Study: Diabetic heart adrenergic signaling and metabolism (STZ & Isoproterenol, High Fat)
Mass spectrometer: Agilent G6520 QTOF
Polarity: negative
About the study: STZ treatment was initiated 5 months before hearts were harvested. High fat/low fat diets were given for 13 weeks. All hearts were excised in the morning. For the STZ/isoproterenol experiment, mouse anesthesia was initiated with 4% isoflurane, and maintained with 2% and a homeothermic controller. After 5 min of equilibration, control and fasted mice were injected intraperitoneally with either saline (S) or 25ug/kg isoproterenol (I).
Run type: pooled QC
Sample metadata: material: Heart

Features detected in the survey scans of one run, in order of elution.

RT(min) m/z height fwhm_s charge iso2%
18.74 203.048 3.7e3 6 - -
18.74 116.954 9.2e2 60 - -
18.76 88.034 2.2e3 9 - -
18.76 156.022 1.6e3 10 - -
18.76 283.254 1.2e3 10 - -
18.76 322.030 1.1e3 9 - -
18.76 112.035 1.1e3 8 - -
18.77 629.104 2.5e3 9 1 -
18.77 114.012 2.4e3 9 - -
18.79 628.032 4.4e3 9 - -
18.79 191.045 1.0e3 13 - -
18.80 644.005 2.0e3 10 1 -
18.80 200.046 1.0e3 7 - -
18.82 161.037 2.8e3 9 - -
18.82 449.272 1.1e3 17 - -
18.84 145.043 2.9e3 9 - -
18.85 250.991 2.5e3 5 - -
18.85 126.048 2.4e3 6 - -
18.85 177.030 1.7e3 12 - -
18.85 536.047 1.4e3 11 - -
18.85 217.095 1.1e3 12 - -
18.85 159.057 9.4e2 7 - -
18.87 103.033 2.0e3 7 - -
18.87 131.027 1.4e3 6 - -
18.87 413.096 1.2e3 8 - -
18.87 477.057 1.1e3 8 - -
18.87 226.005 1.1e3 7 - -
18.87 379.054 9.1e2 8 - -
18.89 173.072 2.9e3 8 - -
18.89 211.045 1.7e3 6 - -
18.90 564.040 1.1e3 10 - -
18.90 125.089 8.4e2 8 - -
18.92 288.028 1.3e3 7 - -
18.94 138.982 1.2e3 12 - -
18.94 201.104 1.1e3 11 - -
18.95 300.035 4.0e3 9 - -
18.95 315.953 1.5e3 25 - -
18.97 349.007 4.7e3 8 - -
18.97 154.985 4.3e3 13 - -
18.97 565.027 3.1e3 12 - -
18.97 157.001 1.7e3 12 - -
18.97 237.979 1.6e3 21 - -
18.97 348.011 1.2e3 7 - -
18.97 240.990 9.6e2 17 - -
18.99 600.089 4.3e3 9 1 -
18.99 386.953 2.1e3 10 1 -
18.99 170.960 1.7e3 12 - -
18.99 174.959 1.5e3 13 - -
18.99 435.262 9.3e2 20 - -
19.00 159.002 3.9e3 9 - -
19.00 278.025 3.2e3 9 - -
19.00 157.003 1.8e3 8 - -
19.00 72.988 1.2e3 13 - -
19.00 215.117 1.2e3 9 - -
19.00 542.047 1.2e3 10 - -
19.00 158.005 9.7e2 8 - -
19.02 136.977 2.0e3 13 - -
19.02 572.056 1.6e3 12 1 -
19.02 74.019 1.2e3 15 - -
19.05 235.980 3.6e3 22 - -
19.09 313.956 2.1e3 26 - -
19.09 174.954 1.1e3 7 - -
19.09 316.951 1.1e3 17 - -
19.10 275.207 8.7e2 23 - -
19.14 449.272 9.9e2 69 - -
19.14 447.255 9.5e2 27 - -
19.15 147.021 3.4e3 10 - -
19.15 463.252 8.9e2 23 - -
19.17 395.071 2.3e3 10 - -
19.19 598.012 2.3e3 10 1 -
19.19 283.251 1.3e3 120 - -
19.19 568.045 9.1e2 11 - -
19.20 582.039 4.4e3 9 1 -
19.20 261.027 2.3e3 10 - -
19.20 208.924 1.9e3 6 - -
19.20 194.987 1.7e3 8 - -
19.20 146.037 1.6e3 7 - -
19.22 338.052 3.1e3 8 - -
19.22 234.908 1.2e3 8 - -
19.22 354.046 1.1e3 5 - -
19.22 481.082 1.1e3 7 - -
19.22 302.932 9.4e2 20 - -
19.24 231.011 4.5e3 6 - -
19.25 480.991 2.2e3 6 - -
19.25 174.942 1.3e3 17 - -
19.25 618.061 1.3e3 10 - -
19.25 316.959 1.3e3 9 - -
19.25 371.004 1.1e3 14 - -
19.25 310.995 9.3e2 7 - -
19.25 247.043 9.0e2 9 - -
19.27 243.016 3.4e3 13 - -
19.27 286.955 3.3e3 10 - -
19.27 462.923 3.0e3 8 1 -
19.27 444.916 1.8e3 9 - -
19.27 348.931 1.3e3 10 - -
19.27 536.075 1.2e3 7 - -
19.29 587.086 2.4e3 8 - -
19.29 410.946 1.5e3 10 - -
19.29 305.028 1.1e3 15 - -
19.30 422.990 3.1e3 7 - -
19.30 351.037 2.0e3 8 - -
19.30 424.955 1.7e3 6 - -
19.30 291.071 1.7e3 11 - -
19.30 252.943 1.2e3 8 - -
19.30 307.057 1.0e3 15 - -
19.32 300.035 4.2e3 10 - -
19.32 243.021 2.1e3 8 - -
19.32 208.945 1.9e3 4 - -
19.32 366.948 1.1e3 8 - -
19.32 380.954 1.1e3 8 - -
19.32 152.983 1.1e3 11 - -
19.34 404.922 2.6e3 10 1 18
19.34 364.987 2.5e3 6 - -
19.34 529.081 2.3e3 10 - -
19.34 307.060 9.6e2 11 - -
19.35 192.978 4.7e3 11 - -
19.35 386.918 3.0e3 6 - -
19.35 807.094 2.4e3 11 1 -
19.35 290.928 1.8e3 8 - -
19.37 391.555 1.9e3 12 2 -
19.37 822.075 1.8e3 12 1 -
19.37 983.966 1.4e3 207 - -
19.37 214.956 8.9e2 11 - -
19.39 431.018 4.1e3 9 1 -
19.39 453.001 1.5e3 10 - -
19.39 264.026 1.1e3 11 - -
19.40 435.048 2.8e3 24 1 82
19.40 422.983 1.1e3 5 - -
19.40 321.033 9.2e2 9 - -
19.40 938.969 8.8e2 252 - -
19.42 172.999 4.7e3 6 - -
19.42 495.043 1.8e3 10 - -
19.42 111.001 1.8e3 9 - -
19.42 129.012 1.4e3 7 - -
19.44 519.032 3.4e3 8 1 -
19.44 316.966 2.6e3 12 - -
19.44 513.022 2.2e3 23 - -
19.44 511.003 1.9e3 7 - -
19.44 554.093 1.8e3 7 - -
19.44 541.014 1.5e3 7 - -
19.44 332.962 1.1e3 10 - -
19.44 160.952 1.0e3 21 - -
19.44 549.032 8.6e2 10 - -
19.45 481.023 2.7e3 7 - -
19.45 414.960 1.8e3 13 - -
19.45 332.957 1.4e3 7 - -
19.45 290.022 1.2e3 8 - -
19.45 318.964 9.4e2 19 - -
19.45 526.979 9.1e2 6 - -
19.47 336.985 2.3e3 11 - -
19.47 168.980 1.5e3 16 - -
19.48 198.989 2.5e3 10 - -
19.48 292.881 1.1e3 14 - -
19.50 206.058 2.6e3 10 - -
19.50 134.039 2.5e3 10 - -
19.50 552.078 1.3e3 8 - -
19.50 266.077 8.8e2 10 - -
19.52 194.897 2.7e3 27 - -
19.52 236.979 1.4e3 5 - -
19.52 275.009 1.2e3 9 - -
19.53 154.943 4.8e3 12 - -
19.53 356.975 1.9e3 8 - -
19.53 272.868 1.5e3 12 - -
19.55 266.927 3.8e3 9 1 -
19.55 324.931 2.8e3 14 1 -
19.55 110.980 1.8e3 7 - -
19.55 174.936 1.5e3 6 - -
19.55 188.952 1.4e3 8 - -
19.55 564.033 1.2e3 10 - -
19.55 378.952 1.1e3 9 - -
19.55 480.051 8.5e2 6 - -
19.57 664.091 3.5e3 8 1 -
19.57 252.903 3.3e3 7 1 -
19.57 230.010 2.5e3 19 - -
19.57 665.103 9.9e2 10 - -
19.58 291.070 2.0e3 6 - -
19.58 233.914 1.3e3 9 - -
19.60 731.067 2.0e3 7 1 20
19.60 420.977 1.2e3 8 - -
19.62 420.982 1.0e3 9 - -
19.63 236.012 3.8e3 11 - -
19.63 295.079 1.1e3 25 - -
19.63 382.977 1.0e3 7 - -
19.65 478.965 2.8e3 9 1 -
19.65 386.018 2.0e3 12 - -
19.65 344.995 1.8e3 9 - -
19.65 400.991 1.8e3 9 - -
19.65 661.103 1.2e3 14 1 -
19.65 935.148 1.1e3 8 - -
19.65 338.034 1.1e3 13 - -
19.67 504.057 2.0e3 9 - -
19.67 380.971 1.1e3 9 - -
19.67 280.010 1.0e3 9 - -
19.67 677.067 9.6e2 15 - -
19.68 272.076 4.0e3 12 1 -
19.68 655.084 3.8e3 12 1 20
19.68 671.058 3.1e3 12 - -
19.68 128.028 1.6e3 15 - -
19.68 354.031 1.0e3 14 - -
19.70 308.062 1.2e3 13 - -
